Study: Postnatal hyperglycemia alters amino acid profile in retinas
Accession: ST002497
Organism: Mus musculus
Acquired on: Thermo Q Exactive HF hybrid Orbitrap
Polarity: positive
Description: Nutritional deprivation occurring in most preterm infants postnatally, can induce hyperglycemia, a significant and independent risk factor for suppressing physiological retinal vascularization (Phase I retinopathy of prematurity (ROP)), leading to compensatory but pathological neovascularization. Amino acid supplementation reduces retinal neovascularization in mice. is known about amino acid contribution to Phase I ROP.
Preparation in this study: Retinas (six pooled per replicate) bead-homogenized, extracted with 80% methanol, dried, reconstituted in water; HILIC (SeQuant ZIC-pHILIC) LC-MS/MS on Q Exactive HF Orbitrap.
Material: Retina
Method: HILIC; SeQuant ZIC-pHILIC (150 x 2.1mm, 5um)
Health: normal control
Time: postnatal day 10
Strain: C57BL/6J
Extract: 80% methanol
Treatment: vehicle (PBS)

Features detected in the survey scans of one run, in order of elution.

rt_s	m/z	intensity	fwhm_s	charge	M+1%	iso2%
10	84.064	2.7e5	12	-	-	-
10	76.040	2.2e5	22	-	-	-
10	96.045	1.3e5	8	-	-	-
10	151.096	1.1e5	8	-	-	-
10	218.154	7.4e4	20	1	17	-
10	83.074	7.0e4	15	-	-	-
10	130.159	6.2e4	16	-	-	-
10	168.123	5.9e4	8	-	-	-
10	103.076	5.8e4	8	-	-	-
10	74.108	5.2e4	6	-	-	-
10	113.108	4.8e4	8	-	-	-
11	111.056	7.9e4	136	-	-	-
11	104.107	7.0e4	117	-	-	-
11	83.075	5.8e4	6	-	-	-
11	238.164	4.0e4	12	-	-	-
11	97.040	3.9e4	23	-	-	-
13	123.055	1.8e5	22	1	6	-
13	202.143	8.3e4	15	-	-	-
13	233.914	8.2e4	22	-	-	-
13	167.106	5.8e4	22	-	-	-
15	235.913	7.4e4	27	-	-	-
16	114.091	4.4e5	24	1	5	-
16	102.092	8.3e4	28	-	-	-
16	536.165	5.8e4	28	1	39	-
18	83.075	3.8e4	8	-	-	-
22	170.096	3.6e4	51	-	-	-
23	180.159	5.6e4	133	-	-	-
23	84.045	5.1e4	59	-	-	-
27	125.071	1.4e5	169	-	-	-
27	320.243	6.8e4	188	-	-	-
27	303.216	4.8e4	141	-	-	-
33	127.073	1.5e5	142	-	-	-
54	241.154	4.7e4	141	-	-	-
63	114.092	3.2e5	16	-	-	-
72	114.092	3.2e5	7	-	-	-
76	114.092	3.4e5	12	-	-	-
83	144.927	8.5e4	127	-	-	-
85	98.072	2.7e5	5	-	-	-
85	110.072	1.2e5	5	-	-	-
85	140.082	1.1e5	5	-	-	-
85	122.072	1.1e5	5	-	-	-
85	137.082	1.0e5	5	-	-	-
85	125.082	9.2e4	142	-	-	-
85	166.097	7.0e4	149	-	-	-
85	136.087	5.5e4	5	-	-	-
85	149.082	4.7e4	5	-	-	-
85	151.098	4.6e4	8	-	-	-
85	163.098	4.4e4	5	-	-	-
85	152.082	4.2e4	5	-	-	-
85	154.097	3.6e4	5	-	-	-
93	145.985	6.5e4	152	-	-	-
94	81.045	4.0e4	146	-	-	-
109	139.018	6.8e4	131	-	-	-
109	106.972	4.5e4	127	-	-	-
117	98.072	3.6e5	5	-	-	-
117	112.087	1.9e5	5	-	-	-
117	140.082	1.5e5	5	-	-	-
117	73.077	1.5e5	5	-	-	-
117	101.071	1.4e5	5	-	-	-
117	84.056	1.3e5	5	-	-	-
117	137.082	7.7e4	5	-	-	-
117	128.082	5.6e4	5	-	-	-
117	113.071	5.5e4	141	-	-	-
117	136.087	5.4e4	5	-	-	-
117	87.056	5.3e4	5	-	-	-
117	85.077	4.7e4	8	-	-	-
117	168.069	4.5e4	5	-	-	-
117	151.098	4.5e4	9	-	-	-
117	152.082	4.0e4	5	-	-	-
117	154.097	3.6e4	8	-	-	-
121	234.918	9.3e4	127	-	-	-
126	296.051	3.8e4	127	-	-	-
128	168.946	1.8e5	125	-	-	-
128	256.059	6.7e4	127	1	13	-
133	261.121	5.6e4	122	-	-	-
135	193.095	1.2e5	115	1	9	-
135	250.051	9.7e4	8	-	-	-
139	212.039	4.5e4	16	-	-	-
139	313.175	3.7e4	135	-	-	-
140	214.091	1.7e5	29	-	-	-
140	157.170	3.7e4	46	-	-	-
141	790.559	1.1e5	12	1	49	-
141	194.084	1.0e5	25	-	-	-
141	766.559	8.6e4	7	1	36	-
141	840.576	7.4e4	9	-	-	-
141	884.544	6.5e4	10	1	65	-
141	788.544	5.9e4	12	1	71	-
141	908.543	5.4e4	10	1	86	-
141	577.519	5.0e4	9	-	-	-
141	599.503	4.9e4	13	-	-	-
141	762.528	4.6e4	15	-	-	-
141	334.729	4.6e4	9	-	-	-
141	858.526	3.8e4	8	1	58	-
141	212.151	3.7e4	19	-	-	-
142	662.572	3.5e5	12	1	40	-
142	627.535	3.1e5	12	1	46	9
142	658.540	2.0e5	12	1	45	-
142	880.512	2.0e5	12	1	49	17
142	812.544	1.7e5	13	1	56	23
142	648.629	1.2e5	11	1	55	-
142	634.540	1.2e5	11	1	45	-
142	564.535	1.2e5	12	1	43	-
142	902.575	1.1e5	12	1	40	-
142	646.613	8.6e4	11	1	43	-
142	887.564	6.9e4	12	1	62	-
142	548.540	6.0e4	6	-	-	-
142	625.519	5.1e4	12	1	41	-
142	256.165	5.1e4	141	-	-	-
142	636.557	5.1e4	9	-	-	-
142	638.572	5.0e4	12	-	-	-
142	240.142	4.9e4	140	-	-	-
142	383.217	3.8e4	97	-	-	-
142	362.986	3.7e4	10	-	-	-
142	592.567	3.5e4	6	-	-	-
144	566.551	4.0e5	12	1	38	7
144	750.544	2.7e5	16	1	45	-
144	686.572	1.1e5	12	1	47	-
144	612.556	1.0e5	14	1	45	-
144	424.750	9.9e4	17	2	58	-
144	876.559	9.5e4	15	1	66	-
144	610.540	7.9e4	9	-	-	-
144	796.586	7.7e4	25	-	-	-
144	584.525	7.4e4	9	-	-	-
144	536.504	6.5e4	13	-	-	-
144	820.585	6.0e4	16	-	-	-
144	594.582	5.3e4	9	-	-	-
144	313.273	3.8e4	7	-	-	-
144	728.559	3.7e4	14	-	-	-
146	790.538	3.5e5	17	1	50	-
146	774.543	3.0e5	19	1	54	-
146	854.569	2.5e5	21	1	54	-
146	654.332	2.0e5	16	1	41	-
146	702.214	1.7e5	13	1	54	50
146	680.480	1.7e5	13	1	53	-
146	638.337	1.6e5	13	1	27	-
146	752.560	1.6e5	19	1	56	-
146	836.521	1.3e5	16	1	59	-
146	663.454	9.0e4	10	-	-	-
146	520.509	8.4e4	12	1	35	-
146	660.557	7.4e4	12	1	52	-
146	362.297	6.2e4	9	-	-	-
146	778.231	5.4e4	10	3	94	-
146	389.253	4.3e4	8	-	-	-
146	510.488	3.7e4	11	-	-	-
147	554.176	4.6e5	13	1	37	18
147	724.528	3.3e5	19	1	39	-
147	746.606	3.0e5	21	1	48	-
147	628.195	2.9e5	14	1	52	31
147	718.538	1.8e5	25	1	54	-
147	744.554	1.6e5	16	-	-	-
147	805.557	1.6e5	23	-	-	-
147	718.575	1.4e5	21	1	43	-
147	776.233	1.2e5	11	3	174	-
147	862.632	1.2e5	16	1	52	-
147	740.523	1.2e5	21	1	64	-
147	481.157	1.0e5	13	-	-	-
147	489.227	9.7e4	13	-	-	-
147	364.269	9.5e4	175	-	-	-
147	767.542	9.4e4	24	-	-	-
147	720.591	9.3e4	21	1	35	-
147	858.601	9.0e4	18	1	51	-
147	768.589	8.5e4	20	-	-	-
147	388.480	8.4e4	11	-	-	-
147	744.590	8.2e4	16	-	-	-
147	766.575	8.0e4	20	-	-	-
147	760.964	7.8e4	18	-	-	-
147	860.616	7.5e4	16	1	62	-
147	850.251	7.0e4	10	-	-	-
147	702.543	7.0e4	21	-	-	-
147	851.252	6.7e4	10	-	-	-
147	290.189	6.4e4	14	3	86	-
147	818.605	6.0e4	14	-	-	-
147	734.931	5.9e4	18	-	-	-
147	351.243	5.5e4	14	-	-	-
147	393.297	5.3e4	7	-	-	-
147	729.525	5.1e4	12	-	-	-
147	184.073	4.7e4	13	-	-	-
147	742.538	4.5e4	13	-	-	-
147	621.311	4.3e4	8	-	-	-
147	692.559	4.2e4	12	-	-	-
149	778.538	3.1e5	20	1	46	-
149	754.538	2.5e5	24	-	-	-
149	746.570	1.8e5	26	1	55	-
149	391.284	1.4e5	15	-	-	-
149	794.606	1.3e5	19	1	42	-
149	792.589	1.1e5	22	1	41	-
149	369.352	1.0e5	11	-	-	-
149	350.206	9.0e4	14	-	-	-
149	437.410	8.5e4	12	-	-	-
149	416.373	7.5e4	18	-	-	-
149	419.315	6.9e4	154	-	-	-
149	777.233	5.9e4	11	3	222	-
149	520.369	5.3e4	12	-	-	-
149	434.780	5.0e4	13	-	-	-
149	398.305	4.3e4	8	-	-	-
149	797.588	4.3e4	17	-	-	-
149	734.216	4.1e4	13	-	-	-
149	370.233	3.7e4	12	-	-	-
149	926.269	3.6e4	8	-	-	-
151	506.254	1.7e5	17	1	34	-
